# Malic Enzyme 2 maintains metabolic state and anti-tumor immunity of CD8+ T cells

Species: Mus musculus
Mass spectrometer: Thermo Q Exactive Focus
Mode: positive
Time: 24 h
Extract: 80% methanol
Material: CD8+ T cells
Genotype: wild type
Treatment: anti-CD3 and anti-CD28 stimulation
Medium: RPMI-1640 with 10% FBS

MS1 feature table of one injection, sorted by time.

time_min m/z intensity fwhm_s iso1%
2.06 594.308 2.2e5 6 25
2.06 504.322 1.9e5 10 30
2.06 487.297 1.3e5 6 33
2.08 358.241 2.5e5 6 21
2.08 363.196 1.2e5 6 -
2.09 371.163 3.6e5 9 16
2.09 344.225 3.2e5 6 18
2.09 385.178 2.0e5 10 20
2.09 349.181 1.6e5 6 -
2.11 330.210 2.6e5 6 19
2.11 335.165 1.6e5 6 -
2.11 645.284 1.4e5 7 38
2.11 416.268 1.2e5 6 -
2.11 659.300 1.2e5 7 41
2.12 357.147 4.2e5 6 17
2.12 460.294 1.9e5 6 30
2.12 363.311 1.3e5 8 -
2.14 123.964 1.7e5 54 -
2.15 233.915 1.0e6 14 6
2.15 324.846 9.0e5 12 7
2.15 121.966 3.6e5 28 -
2.15 237.911 1.9e5 14 -
2.15 424.363 1.9e5 6 -
2.17 322.847 7.3e5 11 7
2.17 413.778 5.3e5 10 7
2.17 411.780 3.0e5 10 -
2.17 152.948 2.6e5 16 -
2.17 502.711 2.4e5 9 -
2.17 468.389 2.1e5 6 28
2.17 504.709 2.1e5 7 -
2.17 250.941 1.8e5 14 -
2.17 252.939 1.4e5 16 -
2.17 430.805 1.4e5 10 -
2.17 154.947 1.1e5 15 -
2.17 417.775 1.1e5 10 -
2.18 340.215 9.1e5 6 17
2.18 345.171 4.2e5 6 19
2.18 367.152 3.8e5 5 17
2.18 339.874 1.6e5 11 -
2.18 385.274 1.1e5 8 -
2.20 512.416 1.7e5 6 34
2.20 361.274 1.3e5 10 25
2.21 104.107 2.3e6 6 -
2.21 146.980 1.5e6 50 3
2.21 341.872 2.0e5 12 -
2.21 556.442 1.1e5 6 34
2.25 281.048 1.9e5 16 -
2.25 194.115 1.2e5 16 -
2.26 304.261 2.4e5 16 -
2.28 392.313 2.5e5 16 21
2.28 250.178 2.3e5 16 -
2.28 352.246 2.1e5 15 18
2.29 360.324 9.5e5 16 24
2.31 355.063 1.5e6 5 19
2.31 377.045 2.0e5 5 -
2.32 239.001 1.9e5 16 -
2.37 934.640 2.3e5 5 65
2.38 621.311 7.9e5 6 36
2.38 167.033 4.9e5 3 -
2.38 801.553 3.8e5 5 48
2.38 615.367 3.4e5 5 46
2.38 685.436 3.4e5 6 45
2.38 219.174 2.3e5 12 -
2.38 708.512 2.0e5 6 63
2.38 632.395 1.4e5 5 52
2.38 740.546 1.4e5 9 48
2.38 519.139 1.3e5 8 -
2.38 515.338 1.1e5 4 -
2.40 536.165 2.2e6 6 41
2.40 680.480 1.1e6 7 48
2.40 553.390 6.6e5 5 28
2.40 721.507 5.8e5 8 55
2.40 638.337 3.2e5 6 39
2.40 73.717 2.2e5 7 -
2.40 818.542 1.7e5 6 66
2.40 475.345 1.6e5 5 -
2.40 419.315 1.3e5 6 -
2.41 436.342 2.2e6 6 29
2.41 71.086 1.8e6 5 -
2.41 637.306 1.4e6 6 43
2.41 167.034 1.4e6 6 10
2.41 454.293 1.4e6 5 29
2.41 465.370 1.2e6 5 38
2.41 654.332 9.5e5 6 34
2.41 335.106 6.4e5 5 -
2.41 819.517 4.8e5 5 44
2.41 501.442 4.5e5 5 31
2.41 89.283 3.8e5 5 -
2.41 478.353 3.0e5 7 40
2.41 607.391 2.8e5 6 43
2.41 135.117 2.5e5 13 -
2.41 285.258 2.1e5 10 -
2.41 89.394 1.9e5 5 -
2.41 481.344 1.8e5 5 -
2.41 273.258 1.6e5 5 -
2.41 195.174 1.5e5 4 -
2.41 498.244 1.3e5 4 -
2.41 503.108 1.3e5 8 -
2.41 589.461 1.3e5 5 -
2.41 586.438 1.3e5 5 -
2.41 229.195 1.1e5 5 -
2.43 113.132 1.5e6 6 9
2.43 473.318 1.2e6 5 26
2.43 121.028 8.0e5 6 -
2.43 261.148 7.6e5 6 18
2.43 407.367 6.0e5 5 -
2.43 191.179 4.9e5 8 -
2.43 190.050 2.9e5 6 -
2.43 490.389 2.9e5 6 -
2.43 750.601 2.7e5 9 39
2.43 701.404 2.6e5 6 45
2.43 475.297 2.5e5 7 -
2.43 88.732 1.9e5 4 -
2.43 177.164 1.9e5 11 -
2.43 464.373 1.7e5 5 -
2.43 599.504 1.7e5 5 -
2.43 407.386 1.6e5 6 -
2.43 495.269 1.6e5 5 -
2.43 487.333 1.6e5 4 -
2.43 189.164 1.6e5 10 -
2.43 488.446 1.5e5 5 -
2.43 231.211 1.4e5 8 -
2.43 289.253 1.3e5 5 -
2.43 490.344 1.2e5 5 -
2.43 453.258 1.2e5 4 -
2.44 474.313 1.9e6 6 34
2.44 497.396 4.6e5 5 42
2.44 532.366 2.1e5 5 -
2.44 418.251 2.0e5 4 -
2.44 431.179 1.8e5 5 -
2.44 303.268 1.3e5 8 -
2.46 171.101 3.2e5 4 -
2.46 691.418 1.8e5 5 -
2.46 491.340 1.8e5 6 -
2.46 321.206 1.8e5 5 -
2.46 457.286 1.7e5 5 -
2.46 371.101 1.4e5 6 -
2.46 127.112 1.4e5 7 -
2.46 527.337 1.2e5 4 -
2.46 389.269 1.2e5 5 -
2.46 392.313 1.1e5 4 -
2.47 189.112 1.4e6 4 -
2.47 301.141 8.5e5 6 16
2.47 205.086 7.8e5 6 11
2.47 360.324 3.5e5 9 -
2.47 217.195 2.5e5 9 -
2.47 317.115 2.4e5 4 -
2.47 484.415 2.3e5 6 -
2.47 351.323 1.4e5 6 -
2.49 897.549 6.2e5 7 57
2.49 250.178 5.2e5 8 -
2.49 266.172 4.3e5 5 -
2.49 229.180 3.6e5 5 -
2.49 294.206 3.5e5 4 -
2.49 723.661 2.7e5 5 -
2.49 492.441 2.1e5 9 -
2.49 305.175 1.8e5 10 -
2.49 183.174 1.7e5 7 -
2.49 485.441 1.7e5 6 -
2.49 361.327 1.6e5 6 -
2.49 312.326 1.4e5 12 -
2.49 287.222 1.3e5 8 -
2.49 558.343 1.2e5 6 -
2.49 86.060 1.2e5 16 -
2.49 297.083 1.1e5 7 -
2.50 443.388 1.9e6 11 40
2.50 163.148 1.6e6 6 16
2.50 408.308 1.5e6 6 22
2.50 467.279 1.4e6 7 34
2.50 181.159 1.3e6 6 16
2.50 319.190 1.3e6 6 25
2.50 81.070 1.2e6 6 -
2.50 892.592 1.2e6 5 60
2.50 444.380 1.2e6 7 32
2.50 193.159 1.1e6 6 16
2.50 211.169 1.1e6 5 -
2.50 175.148 9.9e5 5 13
2.50 245.175 8.6e5 5 21
2.50 776.604 7.0e5 5 38
2.50 227.164 7.0e5 5 -
2.50 483.381 6.9e5 5 38
2.50 109.101 6.6e5 7 -
2.50 368.316 5.1e5 8 31
2.50 431.384 5.1e5 5 -
2.50 675.676 4.8e5 5 54
2.50 333.170 4.7e5 6 -
2.50 822.624 4.3e5 5 69
2.50 771.646 4.3e5 5 -
2.50 93.070 4.2e5 7 -
2.50 128.107 3.9e5 5 -
2.50 192.151 3.8e5 5 -
2.50 424.282 3.8e5 6 -
2.50 237.185 3.7e5 5 -
2.50 221.117 3.6e5 5 -
2.50 199.193 3.6e5 5 -
2.50 529.253 3.5e5 5 -
2.50 392.254 3.5e5 5 -
2.50 321.315 3.3e5 5 -
2.50 227.187 3.1e5 4 -
2.50 97.065 3.1e5 5 -
2.50 335.185 3.0e5 5 -
2.50 573.390 2.9e5 5 -
2.50 147.117 2.7e5 7 -
2.50 187.096 2.4e5 4 -
2.50 362.303 2.3e5 5 -
2.50 327.078 2.3e5 5 -
2.50 272.222 2.2e5 7 -
2.50 83.049 2.1e5 6 -
2.50 516.332 2.0e5 7 -
2.50 165.091 2.0e5 5 -
2.50 201.164 1.9e5 10 -
2.50 129.091 1.9e5 6 -
2.50 301.180 1.9e5 6 -
2.50 187.112 1.8e5 11 -
2.50 217.159 1.8e5 6 -
2.50 355.070 1.7e5 13 -
2.50 126.091 1.6e5 5 -
2.50 419.352 1.6e5 6 -
2.50 168.978 1.6e5 6 -
2.50 214.180 1.5e5 6 -
2.50 221.154 1.2e5 5 -
2.50 259.169 1.2e5 7 -
2.50 606.364 1.2e5 6 -
2.50 103.956 1.1e5 34 -
2.52 351.180 2.1e6 6 15
2.52 870.609 1.7e6 5 54
2.52 91.054 1.4e6 12 8
2.52 95.085 1.1e6 7 -
2.52 584.395 1.1e6 8 32
2.52 153.091 8.3e5 9 -
2.52 127.075 7.2e5 5 -
2.52 111.080 6.6e5 6 -
2.52 572.358 6.3e5 9 35
2.52 107.085 6.1e5 5 -
2.52 254.211 5.8e5 6 -
2.52 170.154 4.5e5 7 -
2.52 85.065 4.4e5 7 -
2.52 131.085 4.4e5 5 -
2.52 386.326 4.0e5 5 -
2.52 109.622 3.8e5 5 -
2.52 105.070 3.4e5 8 -
2.52 121.101 3.1e5 10 -
2.52 121.323 2.8e5 5 -
2.52 180.175 2.8e5 5 -
2.52 169.086 2.7e5 7 -
2.52 83.086 2.5e5 7 -
2.52 109.734 2.4e5 4 -
2.52 85.028 2.3e5 10 -
2.52 255.174 2.2e5 8 -
2.52 79.054 2.1e5 7 -
2.52 123.117 2.0e5 10 -
2.52 247.133 2.0e5 6 -
2.52 395.222 2.0e5 6 -
2.52 72.044 1.9e5 7 -
2.52 117.070 1.9e5 15 -
2.52 249.185 1.9e5 9 -
2.52 378.239 1.8e5 10 -
2.52 558.379 1.8e5 7 -
2.52 97.101 1.8e5 8 -
2.52 238.216 1.8e5 12 -
2.52 184.170 1.8e5 5 -
2.52 145.101 1.4e5 9 -
2.52 236.201 1.3e5 5 -
2.54 795.409 4.4e5 8 -
2.54 149.132 4.3e5 5 -
2.54 156.138 3.0e5 5 -
2.54 147.080 2.9e5 8 -
2.54 125.096 2.6e5 8 -
2.54 109.065 2.1e5 6 -
2.54 350.305 2.0e5 17 -
2.54 449.348 1.9e5 6 -
2.54 125.580 1.9e5 6 -
2.54 142.123 1.7e5 24 -
2.54 461.398 1.5e5 6 -
2.54 401.341 1.5e5 10 -
2.54 99.080 1.4e5 25 -
2.54 340.357 1.2e5 10 -
2.55 352.321 2.2e6 6 23
2.55 398.241 1.2e6 7 25
2.55 354.337 8.3e5 7 27
2.55 421.317 7.3e5 8 28
2.55 592.249 5.4e5 8 34
2.55 768.538 5.4e5 4 60
2.55 414.215 4.9e5 6 -
2.55 445.212 4.5e5 5 -
2.55 442.368 3.4e5 5 -
2.55 394.270 2.7e5 6 -
2.55 150.099 2.5e5 7 -
2.55 347.315 2.4e5 10 -
2.55 428.352 2.2e5 4 -
2.55 275.258 2.0e5 9 -
2.55 295.202 1.9e5 14 -
2.55 312.130 1.7e5 22 -
2.55 171.117 1.6e5 7 -
2.55 334.310 1.5e5 9 -
2.55 340.321 1.5e5 9 -
2.55 370.295 1.3e5 5 -
2.55 329.005 1.1e5 6 -
2.57 434.312 7.7e5 8 25
2.57 408.368 3.4e5 8 -
2.57 319.300 3.2e5 7 -
2.57 377.256 3.0e5 6 -
2.57 505.411 2.7e5 27 -
2.57 356.279 2.4e5 5 -
2.57 310.310 2.4e5 8 -
2.57 335.294 2.2e5 9 -
2.57 364.342 2.1e5 7 -
2.57 192.944 2.1e5 5 -
2.57 510.281 1.8e5 8 -
2.57 374.303 1.6e5 15 -
2.57 263.056 1.4e5 4 -
2.57 394.352 1.1e5 6 -
2.57 292.202 1.1e5 10 -
2.57 483.274 1.1e5 6 -
2.58 336.326 1.9e6 8 23
2.58 135.080 9.8e5 4 -
2.58 223.064 9.3e5 6 -
2.58 319.284 5.5e5 6 -
2.58 328.321 4.3e5 5 -
2.58 336.311 3.9e5 7 -
2.58 414.321 2.2e5 7 -
2.58 391.342 1.9e5 5 -
2.58 314.305 1.8e5 5 -
2.58 353.266 1.6e5 4 -
2.58 376.319 1.6e5 22 -
2.60 380.337 5.5e5 6 -
2.60 379.238 5.2e5 5 29
2.60 400.306 5.1e5 7 -
2.60 452.394 4.1e5 5 24
2.60 363.310 3.7e5 8 -
2.60 353.196 2.9e5 11 -
2.60 94.065 2.6e5 11 -
2.60 501.285 1.7e5 12 -
2.60 470.399 1.6e5 5 -
2.60 248.059 1.5e5 10 -
2.60 298.274 1.3e5 6 -
2.60 195.138 1.1e5 7 -
2.61 444.332 1.5e6 5 27
2.61 300.290 1.3e6 5 27
2.61 424.363 9.8e5 5 22
2.61 466.298 5.1e5 5 -
2.61 256.263 5.0e5 5 -
2.61 496.421 3.7e5 6 -
2.61 458.348 3.6e5 5 33
2.61 147.065 3.5e5 6 -
2.61 177.113 3.1e5 5 -
2.61 118.065 3.1e5 19 -
2.61 263.128 3.0e5 6 -
2.61 427.305 2.5e5 5 -
2.61 800.531 2.2e5 6 66
2.61 827.471 2.2e5 7 -
2.61 335.279 2.1e5 5 -
2.61 407.337 2.0e5 6 -
2.61 129.055 2.0e5 7 -
2.61 822.514 1.9e5 4 -
2.61 194.140 1.8e5 5 -
2.61 291.253 1.4e5 5 -
2.61 523.266 1.3e5 23 -
2.63 474.268 2.2e6 8 -
2.63 397.201 1.3e6 6 26
2.63 295.118 1.2e6 5 17
2.63 120.089 7.8e5 5 -
2.63 258.243 6.7e5 5 -
2.63 921.476 6.3e5 25 63
2.63 851.398 6.1e5 5 44
2.63 514.316 6.0e5 8 31
2.63 273.091 5.5e5 5 -
2.63 352.307 5.4e5 6 18
2.63 502.374 5.3e5 6 43
2.63 502.280 4.8e5 25 39
2.63 482.405 3.9e5 6 -
2.63 522.171 3.2e5 7 -
2.63 249.206 2.6e5 6 -
2.63 133.065 2.4e5 6 -
2.63 103.803 2.3e5 6 -
2.63 158.154 2.3e5 6 -
2.63 299.062 2.3e5 10 -
2.63 868.375 2.2e5 5 -
2.63 277.107 2.0e5 7 -
2.63 94.049 2.0e5 4 -
2.63 227.200 1.8e5 31 -
2.63 127.039 1.6e5 7 -
2.64 488.358 2.2e6 5 28
2.64 256.227 8.0e5 12 -
2.64 725.331 2.8e5 6 -
2.64 286.274 2.3e5 8 -
2.64 431.095 2.3e5 7 -
2.64 544.363 2.1e5 6 -
2.64 354.092 1.9e5 11 -
2.64 353.048 1.6e5 4 -
2.64 279.123 1.6e5 5 -
2.64 370.331 1.2e5 13 -
2.64 172.170 1.2e5 7 -
2.66 254.248 9.1e5 5 19
2.66 468.389 8.9e5 6 31
2.66 540.447 5.1e5 5 -
2.66 471.331 1.8e5 5 -
2.66 396.332 1.7e5 4 -
2.66 451.363 1.2e5 7 -
2.67 546.400 7.1e5 5 27
